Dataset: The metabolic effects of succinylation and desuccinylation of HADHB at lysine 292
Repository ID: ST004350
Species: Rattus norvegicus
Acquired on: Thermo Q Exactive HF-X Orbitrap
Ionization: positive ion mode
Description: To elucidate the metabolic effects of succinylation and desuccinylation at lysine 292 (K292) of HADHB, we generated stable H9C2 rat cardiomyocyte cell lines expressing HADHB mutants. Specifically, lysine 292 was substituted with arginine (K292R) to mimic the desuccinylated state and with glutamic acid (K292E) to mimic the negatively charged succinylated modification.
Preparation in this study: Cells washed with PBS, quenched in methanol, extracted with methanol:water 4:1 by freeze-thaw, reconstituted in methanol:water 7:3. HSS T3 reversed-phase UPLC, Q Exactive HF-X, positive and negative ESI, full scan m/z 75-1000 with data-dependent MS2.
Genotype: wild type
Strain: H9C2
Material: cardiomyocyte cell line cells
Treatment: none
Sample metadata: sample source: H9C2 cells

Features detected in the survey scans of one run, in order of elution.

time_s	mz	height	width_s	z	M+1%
77	664.1147	5.1e6	4	-	-
77	88.0399	3.7e6	131	-	-
77	635.1412	3.4e6	3	-	-
77	106.0503	2.7e6	26	-	-
77	137.1323	2.7e6	17	-	-
77	237.0873	2.4e6	7	-	-
77	115.0868	1.7e6	10	-	-
77	85.0653	1.6e6	3	-	-
78	131.1179	6.7e6	80	-	-
78	153.0537	5.3e6	9	-	-
78	147.0765	5.0e6	14	-	-
78	295.1574	3.6e6	8	-	-
78	552.1815	2.8e6	8	-	-
78	122.0273	2.6e6	10	-	-
78	159.0275	2.5e6	4	-	-
78	127.0756	1.9e6	11	-	-
78	120.9663	1.9e6	12	-	-
79	204.0635	6.3e6	4	-	-
79	121.0649	4.3e6	4	-	-
79	245.1495	3.7e6	11	-	-
79	107.0858	2.0e6	16	-	-
80	589.1701	1.0e7	8	1	19
80	153.0405	9.7e6	15	-	-
80	567.1900	6.1e6	8	-	-
80	335.1561	5.3e6	7	-	-
80	574.1635	4.8e6	9	-	-
80	364.1174	2.6e6	10	-	-
80	204.1233	2.5e6	10	-	-
80	110.0351	2.4e6	5	-	-
80	277.1475	2.0e6	6	-	-
80	166.0736	1.8e6	6	-	-
80	110.0716	1.6e6	10	-	-
80	355.0702	1.5e6	10	-	-
80	171.1374	1.4e6	8	-	-
80	220.1180	8.2e6	13	-	-
80	364.8720	4.1e6	4	-	-
80	248.0322	3.8e6	8	-	-
80	384.0667	3.8e6	9	-	-
80	110.0604	3.3e6	16	-	-
80	454.1828	3.0e6	6	-	-
80	249.0539	2.5e6	7	-	-
81	86.0605	9.6e6	11	-	-
81	126.0219	2.9e6	14	-	-
81	323.0693	2.4e6	6	-	-
81	132.0661	2.4e6	10	-	-
81	369.3519	1.9e6	25	-	-
81	206.0552	1.7e6	12	-	-
81	97.0290	1.4e6	6	-	-
82	140.0109	9.5e6	15	-	-
82	112.0221	4.7e6	8	-	-
82	271.0917	4.6e6	5	-	-
82	146.0812	4.0e6	20	-	-
82	96.0450	3.5e6	4	-	-
82	105.0426	3.2e6	28	-	-
82	314.0916	3.0e6	6	-	-
82	124.0523	2.3e6	4	-	-
82	194.0481	1.8e6	7	-	-
82	243.0737	1.8e6	4	-	-
82	127.0870	1.1e6	5	-	-
83	227.1255	7.2e6	32	-	-
83	220.0012	5.2e6	7	-	-
83	253.1182	5.0e6	15	-	-
83	208.1130	5.0e6	5	-	-
83	108.0811	4.1e6	323	-	-
83	144.0657	2.8e6	13	-	-
83	242.1001	2.6e6	13	-	-
83	175.0867	2.5e6	5	-	-
83	158.0271	2.1e6	8	-	-
83	129.0912	1.7e6	6	-	-
83	108.0445	1.4e6	4	-	-
83	198.0196	9.9e6	7	-	-
83	130.0653	3.5e6	10	-	-
83	293.1127	1.9e6	5	-	-
84	130.0325	9.5e6	9	-	-
84	147.1129	9.0e6	89	-	-
84	127.0504	2.2e6	11	-	-
84	220.0637	2.1e6	10	-	-
84	205.0973	2.0e6	13	-	-
84	188.1280	1.8e6	4	-	-
84	89.1079	1.3e6	6	-	-
85	195.0649	5.1e6	93	-	-
85	311.1230	3.4e6	9	-	-
85	111.0808	2.9e6	30	-	-
85	302.1434	2.3e6	14	-	-
85	620.9329	2.3e6	11	-	-
85	178.0420	2.2e6	6	-	-
85	129.0542	2.1e6	14	-	-
85	519.1421	1.9e6	4	-	-
85	121.0286	1.0e6	4	-	-
86	162.0583	7.7e6	11	-	-
86	109.0651	2.3e6	12	-	-
86	313.2348	1.8e6	12	-	-
86	169.1224	1.6e6	7	-	-
86	168.1234	1.5e6	4	-	-
86	158.0126	1.2e6	4	-	-
86	244.1110	4.1e6	12	-	-
86	186.1182	3.4e6	27	-	-
86	85.0654	1.1e6	4	-	-
87	198.0035	3.4e6	24	-	-
87	139.0178	2.5e6	19	-	-
87	82.5377	1.7e6	5	-	-
88	151.0968	4.2e6	8	-	-
88	267.1345	2.8e6	7	-	-
88	551.1939	2.6e6	6	-	-
88	196.0042	1.7e6	12	-	-
88	99.5317	1.5e6	8	-	-
89	161.0187	7.2e6	10	-	-
89	205.0647	7.0e6	8	-	-
89	224.1282	2.5e6	16	-	-
89	105.1108	2.3e6	6	-	-
89	153.0913	1.8e6	7	-	-
89	378.1330	6.0e6	19	-	-
89	269.2480	3.3e6	5	-	-
89	215.1389	3.2e6	26	-	-
89	119.0900	2.8e6	28	-	-
89	143.0337	2.3e6	13	-	-
89	169.0607	2.1e6	7	-	-
90	81.0704	3.2e6	29	-	-
90	178.0731	2.8e6	11	-	-
90	223.0640	2.2e6	14	-	-
91	229.0991	4.8e6	28	-	-
91	146.1174	3.5e6	11	-	-
91	200.7656	3.0e6	19	-	-
91	389.1301	2.6e6	9	-	-
91	130.4922	1.8e6	13	-	-
92	113.9639	5.0e6	66	-	-
92	111.0396	3.6e6	13	-	-
92	234.9570	3.1e6	25	-	-
92	109.0514	3.1e6	5	-	-
92	117.0743	3.0e6	22	-	-
92	410.0434	2.2e6	15	-	-
92	249.1259	8.9e6	16	-	-
92	116.0530	4.3e6	13	-	-
92	187.1444	3.9e6	11	-	-
92	151.1118	3.0e6	26	-	-
92	241.1162	2.8e6	11	-	-
92	133.0505	2.8e6	8	-	-
92	156.9906	2.3e6	19	-	-
93	633.1697	2.3e6	7	-	-
94	268.1570	7.0e6	11	-	-
95	208.0046	3.8e6	17	-	-
95	89.0602	2.6e6	22	-	-
95	147.1684	1.8e6	7	-	-
95	90.5264	7.9e6	31	-	-
95	246.1457	6.2e6	10	-	-
95	242.1496	4.1e6	10	-	-
95	150.0549	3.9e6	11	-	-
95	173.9847	3.6e6	22	-	-
95	143.1066	2.9e6	28	-	-
95	99.5125	2.5e6	19	-	-
95	99.0808	2.3e6	10	-	-
95	234.1534	1.9e6	7	-	-
96	140.0020	3.3e6	28	-	-
96	130.0653	1.7e6	6	-	-
97	130.0865	3.5e6	31	-	-
97	282.1419	1.6e6	5	-	-
98	139.1118	4.0e6	105	-	-
98	331.0020	2.3e6	8	-	-
98	291.2523	2.0e6	6	-	-
98	184.0824	1.6e6	4	-	-
98	101.0601	4.4e6	68	-	-
98	111.1171	3.5e6	32	-	-
99	126.0551	1.5e6	4	-	-
100	620.9329	2.9e6	8	-	-
100	133.0972	2.5e6	8	-	-
100	200.9963	2.0e6	4	-	-
100	85.0290	1.8e6	6	-	-
101	428.0360	2.8e6	14	-	-
101	591.9804	2.5e6	5	-	-
101	172.9561	2.4e6	8	-	-
101	105.1107	2.4e6	8	-	-
101	186.0341	1.0e7	77	-	-
101	95.0860	3.2e6	30	-	-
101	330.0092	2.4e6	4	-	-
101	166.6516	1.9e6	4	-	-
102	166.0598	5.9e6	4	-	-
102	89.0239	4.7e6	49	-	-
102	117.1024	4.7e6	11	-	-
102	180.1593	4.5e6	23	-	-
102	121.0779	2.3e6	10	-	-
102	107.0857	2.2e6	10	-	-
104	250.1285	4.4e6	10	-	-
104	166.0644	1.0e7	7	-	-
104	122.0874	6.8e6	11	-	-
104	166.6459	4.6e6	8	-	-
104	165.5296	4.6e6	8	-	-
104	272.1101	4.0e6	14	-	-
104	128.0709	2.9e6	30	-	-
104	186.0758	2.2e6	15	-	-
105	166.1127	1.1e7	3	-	-
105	77.0392	4.8e6	7	-	-
105	204.0869	3.3e6	14	-	-
106	102.0467	1.0e7	7	-	-
106	121.0650	8.8e6	13	-	-
106	121.0784	7.7e6	5	-	-
106	209.0917	5.3e6	13	-	-
106	148.0756	4.1e6	11	-	-
106	226.0241	3.4e6	15	-	-
106	195.0053	3.0e6	40	-	-
106	359.0609	2.6e6	6	-	-
107	119.0731	7.5e6	11	-	-
107	105.0703	5.8e6	12	-	-
107	79.0549	4.4e6	7	-	-
107	185.0489	3.9e6	8	-	-
107	165.5236	3.2e6	13	-	-
107	153.1272	3.1e6	25	-	-
107	164.0422	2.5e6	55	-	-
107	190.0862	5.7e6	11	-	-
107	331.1642	4.7e6	8	-	-
107	328.2114	4.0e6	9	-	-
107	262.8077	3.1e6	4	-	-
107	155.1068	2.9e6	26	-	-
108	138.0914	6.9e6	13	-	-
108	207.1130	3.9e6	10	-	-
109	121.0785	5.6e6	4	-	-
109	445.1195	3.3e6	4	-	-
109	208.0050	2.6e6	39	-	-
110	310.1295	6.4e6	10	-	-
110	237.0862	5.2e6	7	-	-
110	633.7859	3.4e6	4	-	-
110	211.1071	2.6e6	5	-	-
110	299.3747	2.1e6	7	-	-
110	107.0858	1.9e6	25	-	-
111	199.1690	3.9e6	90	-	-
111	182.0813	2.6e6	25	-	-
111	223.0639	2.6e6	25	-	-
111	126.0220	2.1e6	25	-	-
111	85.0290	2.0e6	23	-	-
111	239.0915	1.6e6	2	-	-
111	240.4486	1.6e6	8	-	-
111	109.0452	1.5e6	7	-	-
111	135.0807	1.4e6	14	-	-
111	115.0392	1.4e6	18	-	-
112	122.0967	1.0e7	19	-	-
112	268.1309	7.2e6	4	-	-
112	240.1090	3.4e6	33	-	-
112	239.1618	2.3e6	13	-	-
112	99.0808	1.9e6	5	-	-
112	350.1206	1.9e6	6	-	-
112	253.9506	1.9e6	4	-	-
112	98.9808	1.7e6	5	-	-
112	200.0227	1.7e6	10	-	-
112	126.0553	1.6e6	25	-	-
112	123.0805	1.1e6	17	-	-
113	85.0765	2.4e6	6	-	-
113	114.0554	2.1e6	78	-	-
113	147.1685	1.2e6	19	-	-
113	163.1411	1.2e6	10	-	-
113	620.9335	3.2e6	31	-	-
113	186.1181	3.0e6	25	-	-
113	99.0445	2.8e6	46	-	-
113	113.0601	2.3e6	67	-	-
113	156.0767	2.1e6	39	-	-
113	181.9928	1.8e6	13	-	-
113	345.1937	1.7e6	5	-	-
113	200.9964	1.7e6	22	-	-
113	96.0427	1.3e6	22	-	-
113	151.0052	1.3e6	21	-	-
113	123.1169	1.3e6	6	-	-
113	163.1244	1.2e6	21	-	-
113	100.0399	1.1e6	22	-	-
113	246.1456	1.1e6	4	-	-
113	137.0711	9.2e5	8	-	-
113	112.0509	8.7e5	15	-	-
113	92.0581	7.8e5	5	-	-
114	136.0217	6.8e6	248	-	-
114	120.0729	3.3e6	8	-	-
114	81.0704	3.0e6	25	-	-
114	137.1324	2.5e6	33	-	-
114	177.1020	1.7e6	8	-	-
114	132.0656	1.6e6	19	-	-
114	180.1177	1.6e6	6	-	-
114	124.0394	1.4e6	20	-	-
114	371.1003	1.2e6	8	-	-
114	187.0646	1.0e6	20	-	-
114	131.0543	9.5e5	8	-	-
115	183.0806	6.4e6	83	-	-
115	217.0466	2.3e6	22	-	-
115	153.0771	1.9e6	27	-	-
115	168.0659	9.1e5	5	-	-
116	256.7890	6.3e6	19	3	36
116	221.0927	4.1e6	11	-	-
116	169.0609	2.8e6	12	-	-
116	196.0041	2.1e6	24	-	-
116	279.1334	2.0e6	8	-	-
116	247.1126	1.5e6	13	-	-
116	610.1785	1.4e6	10	-	-
116	241.1022	1.3e6	19	-	-
116	141.1385	1.2e6	10	-	-
116	143.0705	8.3e5	10	-	-
116	243.1343	8.0e6	10	1	17
116	339.5027	5.7e6	7	3	51
116	272.1608	4.9e6	5	-	-
116	399.2535	4.0e6	7	2	42
116	198.0036	2.9e6	53	-	-
116	508.0042	2.5e6	28	-	-
116	369.5440	2.3e6	5	-	-
116	113.0351	2.3e6	32	-	-
116	174.1127	2.1e6	11	-	-
116	204.2269	2.0e6	22	-	-
116	266.5049	1.7e6	8	-	-
116	93.1408	1.6e6	44	-	-
116	151.0612	1.3e6	17	-	-
116	101.0795	1.2e6	9	-	-
116	218.9845	1.0e6	8	-	-
116	256.2637	8.7e5	18	-	-
116	169.0960	8.1e5	3	-	-
117	497.1146	4.2e6	8	2	37
117	214.9876	4.1e6	59	-	-
117	175.0861	3.2e6	8	-	-
117	281.1068	2.3e6	3	-	-
117	428.0363	2.2e6	22	-	-
117	140.0685	2.0e6	22	-	-
117	283.0868	1.7e6	4	-	-
117	283.1251	1.5e6	11	-	-
117	135.0030	1.3e6	14	-	-
117	508.7489	9.4e5	5	-	-
117	132.0960	8.6e5	5	-	-
117	130.1420	8.0e5	13	-	-
117	161.0959	7.6e5	5	-	-
118	396.0906	5.3e6	12	-	-
118	120.9663	1.1e6	21	-	-
118	112.0762	1.1e6	20	-	-
118	176.0702	8.6e5	5	-	-
119	146.1173	9.5e6	9	1	9
119	125.0713	4.9e6	9	-	-
119	150.0268	2.6e6	98	-	-
119	251.0771	2.0e6	7	-	-
119	113.0001	1.5e6	23	-	-
119	200.7658	1.4e6	22	-	-
119	121.0786	1.3e6	5	-	-
119	205.4381	1.2e6	7	-	-
119	257.4085	1.1e6	3	-	-
119	170.0815	1.0e6	6	-	-
119	422.1583	1.0e6	5	-	-
119	158.9864	9.2e5	11	-	-
119	251.0001	9.1e5	16	-	-
119	153.0344	8.2e5	10	-	-
119	234.0799	5.4e6	13	-	-
119	354.0779	3.5e6	10	-	-
119	174.1488	1.3e6	7	-	-
119	90.5075	1.2e6	21	-	-
119	89.0795	1.1e6	13	-	-
119	357.0974	1.1e6	10	-	-
119	102.6140	7.9e5	13	-	-
119	123.0401	7.5e5	8	-	-
120	344.5821	5.0e6	7	-	-
120	406.2235	1.9e6	4	-	-
120	190.0503	1.7e6	24	-	-
120	362.0582	1.3e6	13	-	-
120	611.1829	1.1e6	11	-	-
120	75.0578	9.0e5	9	-	-
120	148.0754	8.1e5	10	-	-
120	169.0859	8.0e5	10	-	-
121	201.1598	3.5e6	6	-	-
121	144.0657	2.9e6	26	-	-
121	710.1398	2.6e6	7	-	-
121	127.0755	1.8e6	25	-	-
121	120.0447	1.7e6	12	-	-
121	166.0600	1.6e6	4	-	-
121	290.8429	1.5e6	6	-	-
121	247.0750	1.5e6	19	-	-
121	267.0962	1.4e6	7	-	-
121	124.0758	1.1e6	10	-	-
121	113.1077	1.1e6	11	-	-
121	181.1223	9.5e5	11	-	-
121	223.0958	9.4e5	13	-	-
121	320.1812	8.5e5	7	-	-
121	224.0918	8.3e5	10	-	-
122	688.1561	9.2e6	8	1	32
122	184.0970	8.1e6	9	1	11
122	136.0756	4.4e6	10	-	-
122	264.0813	3.5e6	10	-	-
122	258.0739	3.4e6	9	-	-
122	405.8600	3.1e6	4	3	43
122	201.0885	2.1e6	14	-	-
122	94.1039	1.9e6	12	-	-
122	158.0354	1.9e6	10	-	-
122	179.0700	1.5e6	6	-	-
122	142.0862	1.4e6	22	-	-
122	385.1975	1.4e6	4	-	-
122	106.0654	9.6e5	13	-	-
122	498.1150	9.2e5	5	-	-
122	84.0581	9.0e5	8	-	-
122	201.1234	8.8e5	17	-	-
122	80.0500	1.0e7	31	-	-
122	280.1288	5.8e6	7	-	-
122	170.5625	2.0e6	8	-	-
122	177.0635	1.5e6	7	-	-
122	345.0830	1.4e6	7	-	-
122	201.1482	1.3e6	8	-	-
122	119.0493	1.1e6	4	-	-
122	251.0472	8.7e5	10	-	-
123	294.1444	5.7e6	8	1	18
123	459.7466	5.4e6	4	2	44
123	428.7475	3.7e6	4	-	-
123	233.0781	3.3e6	7	-	-
123	212.1496	2.6e6	6	-	-
123	85.5909	1.8e6	23	-	-
123	460.1938	1.8e6	4	-	-
